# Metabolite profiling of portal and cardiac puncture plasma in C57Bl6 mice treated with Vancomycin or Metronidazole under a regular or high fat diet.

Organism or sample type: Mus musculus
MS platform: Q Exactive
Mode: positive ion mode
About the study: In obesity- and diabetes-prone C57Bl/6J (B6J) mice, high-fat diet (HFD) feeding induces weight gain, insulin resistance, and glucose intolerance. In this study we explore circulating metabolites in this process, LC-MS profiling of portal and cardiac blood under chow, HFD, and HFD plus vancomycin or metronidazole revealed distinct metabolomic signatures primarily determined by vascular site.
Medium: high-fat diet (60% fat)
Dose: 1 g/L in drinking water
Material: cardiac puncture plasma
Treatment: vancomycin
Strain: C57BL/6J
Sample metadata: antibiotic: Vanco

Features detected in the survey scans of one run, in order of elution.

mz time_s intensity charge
173.077 347 2.3e5 -
346.308 347 1.7e6 1
496.216 347 1.9e5 -
80.024 348 1.1e6 -
110.019 348 1.4e6 -
112.050 348 5.4e5 1
173.091 348 4.5e5 -
137.045 348 2.0e5 -
258.107 348 5.0e5 -
312.324 348 3.6e5 1
286.308 348 2.2e5 1
228.267 349 1.8e6 -
259.200 349 2.5e5 1
342.370 349 8.3e5 1
340.391 349 6.6e5 1
229.270 349 2.8e5 -
214.252 350 4.4e5 -
122.096 350 4.0e5 -
593.438 350 2.6e5 -
166.071 350 1.3e6 -
372.241 350 7.4e5 1
515.027 350 1.9e5 3
388.251 351 1.5e6 1
358.225 351 5.3e5 1
215.092 351 1.7e6 -
166.071 351 1.7e6 1
110.521 351 1.9e5 -
272.256 352 2.0e5 -
344.210 352 1.8e5 -
110.019 352 2.1e6 -
139.049 352 1.3e6 1
98.511 352 9.6e5 -
258.277 352 6.3e5 1
603.289 352 1.9e5 -
472.272 352 8.1e5 1
242.282 352 3.1e5 -
81.017 353 2.1e6 -
200.236 353 1.8e6 1
186.220 353 1.7e6 1
98.511 353 1.0e6 -
312.360 353 7.3e5 1
318.276 353 4.1e5 1
300.287 353 3.4e5 1
328.318 353 2.2e5 1
224.010 354 7.1e5 1
181.987 354 4.7e5 1
213.982 354 2.8e5 -
180.989 354 9.2e5 1
159.968 354 2.1e6 1
80.020 354 3.3e5 -
186.980 354 7.3e5 -
328.913 354 3.1e5 -
302.303 354 2.0e5 1
138.995 355 6.2e5 -
139.987 355 3.6e5 -
430.386 355 3.2e5 1
110.521 355 2.3e5 -
80.024 355 8.3e5 -
348.323 355 6.3e5 1
113.963 355 5.4e5 -
226.011 355 3.0e5 -
140.961 355 2.4e5 -
200.091 355 2.1e5 -
245.184 355 8.3e5 -
130.533 355 2.0e5 -
570.115 355 1.6e6 1
196.153 356 2.6e5 -
230.246 357 1.1e6 1
112.050 357 9.4e5 -
284.329 357 8.4e5 1
226.142 357 4.4e5 -
323.194 357 2.5e5 1
560.324 357 2.0e5 1
216.031 357 7.7e5 -
163.132 357 6.7e5 -
81.017 357 1.8e6 -
231.169 357 1.8e6 1
362.974 357 4.8e5 1
615.450 357 2.9e5 2
459.199 357 2.5e5 -
369.136 357 2.2e5 -
617.102 357 1.8e5 1
354.112 357 1.7e5 -
331.037 358 5.6e5 1
224.111 358 1.8e5 -
278.246 358 5.5e5 1
402.354 358 2.3e5 -
87.055 359 2.5e5 -
172.205 359 2.2e5 1
110.019 359 2.2e6 -
339.204 359 5.3e5 1
314.303 359 3.4e5 1
110.521 359 2.3e5 -
150.054 359 2.1e5 -
80.024 360 7.4e5 -
218.047 360 9.3e5 -
460.237 360 1.9e5 1
330.243 361 1.9e5 1
509.157 361 1.9e5 -
266.073 362 1.5e6 1
601.435 362 1.9e5 2
630.164 362 4.1e5 1
182.189 362 3.2e5 -
465.811 362 1.1e6 1
353.220 362 1.6e6 1
110.019 363 1.8e6 -
186.221 363 5.5e5 -
469.807 363 4.2e5 -
463.813 363 3.3e5 -
103.053 363 1.8e5 -
487.006 363 6.0e5 1
96.769 363 3.4e5 -
195.148 363 3.1e5 -
287.886 363 2.4e5 -
246.953 363 2.1e5 -
306.240 363 2.1e5 -
625.546 363 2.1e5 1
773.154 363 5.6e5 1
139.020 363 3.2e5 -
97.968 363 2.9e5 -
110.521 363 2.8e5 -
409.063 363 2.8e5 -
391.072 363 2.7e5 -
355.120 363 1.9e5 -
231.115 363 7.7e5 -
202.215 363 5.9e5 -
103.053 363 1.8e5 -
171.185 364 2.6e5 -
139.122 364 2.2e5 -
171.148 364 5.1e5 -
245.073 364 3.4e5 -
135.101 364 2.5e5 -
157.169 364 2.3e5 -
139.962 365 5.4e5 -
637.462 365 3.0e5 2
149.023 365 1.9e5 -
121.965 365 3.1e5 -
228.267 365 2.2e6 1
223.987 365 2.6e5 -
319.220 365 2.6e5 -
183.984 365 2.0e5 -
140.995 366 3.6e5 -
110.521 366 1.8e5 -
202.052 366 4.5e5 -
103.955 366 2.7e5 -
300.197 367 2.2e6 1
110.019 367 1.6e6 -
432.277 367 1.4e6 1
124.086 367 4.6e5 -
430.227 367 6.4e5 1
362.118 367 2.9e5 1
173.077 367 2.9e5 -
81.017 367 1.4e6 1
628.324 367 3.0e5 1
143.153 367 1.9e5 -
274.089 368 1.9e6 1
300.287 368 3.6e5 1
228.096 368 1.0e6 1
175.125 368 1.8e5 -
223.106 368 2.8e6 1
250.078 368 3.1e5 1
206.080 368 2.4e5 1
136.075 368 2.2e5 -
173.106 369 1.1e6 1
517.302 369 3.3e5 -
544.330 369 1.7e5 -
521.254 369 2.0e5 -
516.298 369 1.2e6 -
203.051 369 1.7e5 -
102.127 370 8.3e5 1
101.070 370 4.7e5 -
276.197 370 4.2e5 1
292.225 370 2.2e5 1
124.075 370 4.5e5 -
264.078 370 1.1e6 1
102.127 370 8.0e5 1
336.103 370 1.8e5 -
195.115 370 1.8e5 -
81.017 371 1.2e6 -
79.022 371 3.6e5 -
79.023 371 2.3e5 -
126.021 371 2.3e6 -
274.181 371 2.3e6 1
86.059 371 8.8e5 -
365.103 371 7.9e5 -
144.174 371 3.2e5 -
132.047 371 2.6e5 -
257.155 371 2.4e5 -
120.065 371 2.0e5 -
232.062 371 1.1e6 -
474.202 371 5.8e5 -
253.116 371 3.6e5 -
353.097 371 2.5e5 -
183.111 371 2.3e5 -
343.121 371 6.9e5 -
198.184 371 6.2e5 -
255.078 371 5.5e5 -
78.045 371 3.6e5 -
204.001 371 1.8e5 -
204.124 372 9.5e5 -
354.135 372 7.5e5 -
156.056 373 3.7e5 -
369.381 373 1.0e6 -
105.064 373 1.5e6 -
78.045 373 1.4e6 -
220.966 373 2.4e6 -
160.145 373 1.4e6 -
282.061 374 9.8e5 -
160.207 374 8.2e5 -
131.059 374 7.5e5 -
118.064 374 2.5e6 -
144.080 374 2.2e6 -
77.037 374 9.6e5 -
123.060 374 1.9e6 -
77.037 374 1.9e6 -
78.045 375 2.3e6 -
160.147 375 2.1e6 -
91.053 375 1.1e6 -
160.149 375 2.4e6 -
160.090 375 7.4e5 -
107.048 375 9.2e5 -
533.532 376 8.9e5 -
127.019 376 1.9e6 -
640.600 376 1.8e6 -
130.158 376 1.4e6 -
81.017 377 1.1e6 -
248.166 377 1.8e6 -
194.036 377 8.9e5 -
143.048 378 2.0e6 -
523.045 378 1.4e6 -
403.008 378 7.4e5 -
345.980 378 6.1e5 -
378.044 378 6.0e5 -
398.030 378 1.8e6 -
751.087 378 1.0e6 -
773.070 378 1.0e6 -
252.033 378 4.9e5 -
232.168 378 4.8e5 -
429.968 378 1.4e6 -
221.090 378 1.4e6 -
319.108 378 4.9e5 -
464.310 378 4.6e5 -
98.511 378 3.5e5 -
152.106 379 2.4e6 1
273.016 379 6.4e5 -
333.124 379 6.1e5 -
278.209 379 3.5e5 -
198.184 379 5.7e5 -
304.953 379 6.6e5 -
80.024 379 5.7e5 -
149.999 379 4.6e5 -
219.075 379 4.2e5 -
554.981 379 2.8e5 -
217.071 380 6.8e5 -
83.060 380 4.7e5 -
286.272 380 4.0e5 -
341.081 380 3.3e5 -
146.153 380 2.6e5 -
300.199 380 2.3e5 -
467.295 380 2.0e5 -
261.993 380 8.0e5 -
278.123 380 2.2e5 -
263.993 380 1.9e5 -
151.096 380 5.7e5 -
199.041 380 3.8e5 -
149.999 380 3.7e5 -
326.935 380 2.7e5 -
524.272 380 2.4e5 -
240.179 380 2.0e5 -
222.967 380 2.0e5 -
256.174 380 1.9e5 -
195.122 380 1.1e6 -
247.927 380 2.8e5 -
451.087 380 2.7e5 -
143.154 380 2.6e5 -
149.006 380 2.1e5 -
145.169 380 2.1e5 -
102.127 381 1.1e6 -
169.985 381 7.2e5 -
257.093 381 4.5e5 -
132.101 381 4.4e5 -
218.063 381 3.7e5 -
138.995 381 2.8e5 -
140.995 381 1.7e5 -
173.164 381 8.0e5 -
142.158 381 2.5e5 -
605.919 381 2.0e5 -
141.065 381 2.0e5 -
168.122 381 1.7e5 -
141.958 381 2.5e6 1
144.981 381 1.6e6 1
438.295 381 7.6e5 1
139.122 381 2.7e5 -
220.107 381 2.5e5 -
100.075 381 1.9e5 -
186.980 381 3.4e5 -
80.020 381 2.1e5 -
457.310 381 2.0e5 -
181.987 381 1.9e5 -
327.065 382 2.8e6 1
476.304 382 1.5e6 1
110.019 382 7.5e5 -
180.989 382 4.3e5 -
224.010 382 3.7e5 -
223.987 382 2.9e5 -
349.047 382 2.0e5 -
139.987 382 1.8e5 -
196.153 382 1.8e5 -
159.968 382 8.0e5 -
423.268 382 6.2e5 1
191.081 382 3.2e5 -
349.119 382 3.0e5 -
365.103 382 1.9e5 -
130.060 382 1.8e5 -
239.147 382 4.3e5 -
116.106 382 2.3e5 -
561.327 382 4.0e5 1
255.078 382 3.2e5 -
481.259 383 2.1e5 -
528.111 383 1.8e5 -
479.293 383 9.9e5 -
265.080 383 3.5e5 -
207.112 383 3.3e5 -
216.084 383 9.1e5 -
548.272 383 2.5e5 -
296.997 383 2.0e5 -
230.063 383 2.0e5 -
221.090 384 1.2e6 1
457.015 384 5.0e5 -
626.122 384 4.9e5 -
103.053 384 2.6e5 -
560.324 384 1.6e6 -
425.078 384 1.5e6 -
281.111 384 1.3e6 1
338.023 384 1.0e6 -
203.052 384 7.5e5 -
405.091 384 7.1e5 1
565.279 384 5.3e5 -
175.086 384 2.9e5 -
296.093 384 1.9e5 -
121.064 384 8.3e5 1
138.091 384 5.5e5 -
524.272 384 2.7e5 1
204.063 384 2.3e5 -
379.049 384 2.3e5 -
607.140 384 2.3e5 -
226.052 384 2.9e6 1
604.141 384 2.4e6 1
504.304 384 5.3e5 1
79.022 384 2.2e5 -
220.062 384 2.1e5 -
329.533 385 3.9e5 -
217.103 385 3.0e5 -
426.081 385 2.5e5 -
339.026 385 1.8e5 -
258.191 385 1.9e5 -
480.306 386 2.2e6 1
193.096 386 6.8e5 -
122.096 386 3.1e5 -
135.101 386 2.9e5 -
318.179 386 2.9e5 -
316.209 386 2.0e5 -
308.192 386 1.9e5 -
648.375 386 1.7e5 -
246.015 386 8.5e5 -
163.132 386 7.7e5 -
512.465 386 2.4e5 1
468.306 386 2.3e5 -
114.091 386 1.9e5 -
205.096 386 4.8e5 -
244.225 386 4.0e5 -
277.174 387 3.9e5 -
272.231 387 2.9e5 -
391.281 387 2.7e5 -
181.987 387 1.8e5 -
264.050 387 5.7e5 -
285.288 387 1.8e5 -
500.272 387 4.0e5 1
140.999 387 3.4e5 -
315.135 388 1.4e6 1
385.376 388 3.9e5 -
441.279 388 3.6e5 1
203.109 388 1.8e5 -
443.295 388 1.6e6 1
220.135 388 6.8e5 -
476.272 388 6.2e5 1
104.061 388 2.1e5 -
762.459 389 3.2e5 1
118.064 389 2.8e5 -
113.963 389 2.0e5 -
409.102 389 5.3e5 1
120.080 389 1.4e6 -
639.331 389 5.9e5 1
404.124 389 4.4e5 1
617.349 389 4.3e5 1
77.293 389 2.9e5 -
264.194 389 2.2e5 -
353.142 389 7.9e5 1
431.085 389 2.1e5 -
283.173 390 2.0e5 -
